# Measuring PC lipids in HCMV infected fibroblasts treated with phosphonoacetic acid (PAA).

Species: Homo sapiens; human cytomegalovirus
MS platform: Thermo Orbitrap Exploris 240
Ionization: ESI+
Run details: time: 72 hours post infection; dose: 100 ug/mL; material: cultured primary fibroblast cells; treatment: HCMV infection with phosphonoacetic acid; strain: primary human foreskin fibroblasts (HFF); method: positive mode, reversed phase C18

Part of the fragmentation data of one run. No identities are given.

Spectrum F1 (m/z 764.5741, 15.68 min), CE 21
102.1276   999
764.5739   361

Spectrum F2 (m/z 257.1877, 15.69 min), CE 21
63.9843   9
131.1400   12
195.0126   31
196.0053   10
257.1874   999

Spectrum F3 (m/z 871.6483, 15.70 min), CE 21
209.2013   999
287.9904   119
376.2429   122
419.3673   115
871.6442   139

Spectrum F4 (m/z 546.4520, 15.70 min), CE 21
99.0772   337
114.8385   358
156.1386   999
287.2477   318

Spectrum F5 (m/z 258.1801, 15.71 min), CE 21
73.9334   36
74.8828   36
153.1729   36
156.1364   37
196.0050   109
258.1788   999

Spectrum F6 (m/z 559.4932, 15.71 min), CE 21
137.0863   636
184.2099   606
198.8686   600
363.6941   570
392.0579   589
517.4449   999
554.9191   685

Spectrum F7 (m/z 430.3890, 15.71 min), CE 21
60.0808   75
64.9775   119
87.0304   36
158.9639   999
430.3881   75

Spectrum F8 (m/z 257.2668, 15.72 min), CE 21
58.0791   7
83.0369   8
151.9412   8
194.0085   7
195.0129   31
196.0045   15
257.2668   999

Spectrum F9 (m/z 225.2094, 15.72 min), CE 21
88.1121   173
100.1121   978
102.1276   999

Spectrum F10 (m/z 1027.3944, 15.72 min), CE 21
152.0550   917
162.1102   999
596.0400   998
1020.9108   890

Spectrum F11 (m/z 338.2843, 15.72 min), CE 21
256.2635   880
303.3045   101
321.3152   204
338.2863   999

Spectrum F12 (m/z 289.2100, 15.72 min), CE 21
73.0359   139
88.1120   999
103.1075   156
203.0702   142
284.9413   133
